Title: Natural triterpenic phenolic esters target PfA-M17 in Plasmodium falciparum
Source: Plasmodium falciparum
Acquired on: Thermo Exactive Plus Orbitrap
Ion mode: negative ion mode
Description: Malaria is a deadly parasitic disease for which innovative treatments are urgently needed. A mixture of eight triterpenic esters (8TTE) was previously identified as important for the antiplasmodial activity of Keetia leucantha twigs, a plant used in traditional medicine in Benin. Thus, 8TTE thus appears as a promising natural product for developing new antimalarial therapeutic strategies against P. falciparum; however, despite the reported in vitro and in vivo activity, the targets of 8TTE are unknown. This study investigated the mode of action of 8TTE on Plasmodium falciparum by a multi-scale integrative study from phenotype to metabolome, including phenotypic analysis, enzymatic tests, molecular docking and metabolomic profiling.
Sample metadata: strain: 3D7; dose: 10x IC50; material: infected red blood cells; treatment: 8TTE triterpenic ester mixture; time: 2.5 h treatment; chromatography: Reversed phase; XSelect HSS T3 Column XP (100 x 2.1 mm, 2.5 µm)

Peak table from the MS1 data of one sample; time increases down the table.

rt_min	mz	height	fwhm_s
18.14	308.148	1.5e6	8
18.14	253.192	1.5e6	7
18.14	262.121	7.8e5	8
18.14	386.328	7.1e5	8
18.14	413.349	6.6e5	6
18.15	475.279	4.6e6	6
18.15	473.323	3.0e6	16
18.15	424.091	1.4e6	10
18.15	465.296	9.0e5	5
18.15	284.266	8.5e5	8
18.15	485.287	7.2e5	5
18.15	500.306	6.8e5	9
18.15	556.360	6.4e5	9
18.16	480.344	1.0e6	6
18.16	454.327	8.0e5	9
18.16	400.234	7.3e5	14
18.16	491.349	6.8e5	6
18.16	497.323	6.7e5	8
18.16	346.187	5.8e5	7
18.16	538.350	5.2e5	7
18.17	511.411	5.1e6	6
18.17	467.312	5.0e6	6
18.17	287.197	2.2e6	7
18.18	300.181	3.4e6	12
18.18	540.365	1.7e6	9
18.18	474.326	8.6e5	16
18.19	569.526	3.3e6	4
18.19	345.280	2.6e6	4
18.19	484.339	2.1e6	9
18.19	332.170	2.0e6	12
18.19	443.313	1.6e6	5
18.19	261.171	1.1e6	7
18.19	539.334	7.9e5	13
18.19	512.443	5.1e5	5
18.20	471.307	3.6e6	5
18.20	470.323	1.6e6	11
18.20	256.228	9.7e5	6
18.20	443.386	7.7e5	13
18.20	304.193	5.8e5	5
18.21	471.344	1.7e6	6
18.21	542.454	6.5e5	5
18.21	555.328	5.7e5	6
18.21	482.360	5.1e5	10
18.22	529.349	4.2e6	6
18.22	523.339	4.1e6	6
18.22	362.219	1.1e6	6
18.22	485.342	6.9e5	6
18.22	512.370	6.6e5	12
18.22	624.532	6.5e5	7
18.22	438.286	6.2e5	4
18.22	366.262	5.2e5	12
18.23	317.208	4.3e6	7
18.23	282.244	1.6e6	6
18.23	457.401	9.1e5	7
18.23	453.443	4.9e5	14
18.23	587.464	4.8e5	6
18.24	303.192	1.4e6	6
18.24	593.381	1.4e6	4
18.24	315.265	9.5e5	7
18.24	451.318	9.0e5	7
18.24	509.432	5.2e5	6
18.24	284.187	3.8e6	10
18.24	255.171	2.2e6	7
18.24	411.323	6.0e5	8
18.24	337.286	4.7e5	9
18.26	303.200	1.6e6	8
18.26	527.443	1.2e6	11
18.26	401.338	8.0e5	10
18.28	513.355	8.1e5	26
18.28	315.192	5.3e5	10
18.28	302.233	5.2e5	7
18.29	441.334	4.7e6	6
18.29	397.307	2.9e6	7
18.29	497.360	1.1e6	15
18.30	304.176	5.0e6	6
18.30	499.448	1.4e6	6
18.30	564.438	8.9e5	6
18.30	529.422	7.8e5	9
18.30	270.202	6.1e5	4
18.30	342.301	5.4e5	6
18.31	468.344	1.7e6	8
18.31	285.182	1.2e6	6
18.31	328.286	1.2e6	7
18.31	368.317	1.1e6	6
18.31	506.360	8.8e5	6
18.31	283.155	7.1e5	13
18.31	493.329	6.9e5	16
18.31	481.365	6.4e5	6
18.31	298.239	5.9e5	6
18.31	310.239	5.9e5	6
18.31	261.197	5.1e5	6
18.32	395.292	2.8e6	9
18.32	301.213	2.0e6	19
18.32	454.282	1.4e6	5
18.32	442.318	1.3e6	3
18.32	425.339	1.3e6	6
18.32	470.313	1.2e6	4
18.32	279.208	9.1e5	7
18.32	327.265	5.4e5	6
18.33	421.308	2.0e6	6
18.33	286.239	1.5e6	8
18.33	294.171	1.4e6	6
18.33	453.334	8.6e5	10
18.33	353.281	8.0e5	8
18.33	338.234	7.0e5	6
18.33	481.401	7.0e5	6
18.33	474.307	6.8e5	6
18.33	285.226	5.0e5	8
18.34	332.223	1.4e6	5
18.35	468.308	4.2e6	5
18.35	256.156	4.0e6	7
18.35	469.292	1.9e6	4
18.35	456.297	1.3e6	10
18.35	412.271	1.2e6	4
18.35	526.423	1.1e6	4
18.35	277.132	6.2e5	4
18.35	530.334	6.0e5	3
18.36	268.156	4.3e6	6
18.36	284.151	1.6e6	9
18.36	260.150	1.3e6	10
18.36	438.286	1.1e6	5
18.36	270.177	9.3e5	7
18.36	452.313	9.2e5	7
18.37	536.371	1.4e6	5
18.37	251.176	1.4e6	5
18.37	438.306	1.1e6	11
18.38	266.140	3.2e6	4
18.38	453.370	8.3e5	7
18.38	293.187	6.7e5	6
18.39	482.324	1.2e6	3
18.39	440.302	7.1e5	7
18.39	468.117	6.7e5	6
18.39	550.386	5.0e5	4
18.39	451.318	3.8e6	4
18.39	311.198	2.7e6	6
18.39	543.365	1.0e6	7
18.39	459.297	6.6e5	4
18.39	335.169	4.9e5	5
18.40	296.223	1.7e6	6
18.40	487.339	8.3e5	5
18.40	346.185	5.2e5	4
18.42	467.313	4.9e6	4
18.42	437.302	4.3e6	10
18.42	481.328	1.8e6	8
18.42	509.323	1.1e6	6
18.42	937.241	5.3e5	7
18.43	528.354	3.2e6	4
18.43	344.244	2.2e6	9
18.43	539.370	1.4e6	8
18.43	483.344	8.1e5	15
18.43	612.422	8.0e5	6
18.43	556.360	6.5e5	6
18.43	628.418	5.8e5	4
18.43	424.091	5.3e5	8
18.44	352.249	1.1e6	7
18.45	523.339	3.0e6	6
18.45	334.179	1.7e6	5
18.45	595.397	1.6e6	5
18.45	404.227	7.6e5	6
18.45	553.386	7.3e5	7
18.45	567.401	6.4e5	5
18.45	475.279	5.3e5	4
18.46	557.380	1.5e6	5
18.46	541.386	1.4e6	5
18.46	545.381	5.5e5	8
18.46	358.204	4.9e5	6
18.47	428.313	1.8e6	12
18.47	527.370	1.6e6	7
18.47	368.244	1.5e6	5
18.47	598.443	7.6e5	6
18.47	332.208	5.8e5	31
18.47	335.211	4.9e5	7
18.48	469.365	8.9e5	13
18.48	495.308	8.4e5	4
18.48	262.121	5.6e5	6
18.49	270.244	1.8e6	24
18.49	526.386	1.4e6	9
18.49	315.200	9.2e5	12
18.49	542.381	5.1e5	7
18.50	369.312	8.6e5	7
18.50	250.181	6.3e5	8
18.50	382.308	5.8e5	6
18.50	525.427	4.7e5	6
18.51	360.293	8.5e5	6
18.52	601.407	5.3e5	9
18.53	328.177	1.7e6	14
18.53	294.244	8.4e5	7
18.53	318.192	7.1e5	6
18.53	529.349	2.4e6	6
18.54	332.164	4.8e5	4
18.55	510.391	1.9e6	7
18.55	285.182	1.3e6	6
18.55	331.239	6.8e5	4
18.55	319.216	6.7e5	6
18.55	283.239	4.7e5	5
18.56	284.150	2.2e6	5
18.56	331.224	7.3e5	22
18.57	345.239	1.2e6	16
18.57	512.407	4.7e5	8
18.58	573.408	4.4e6	4
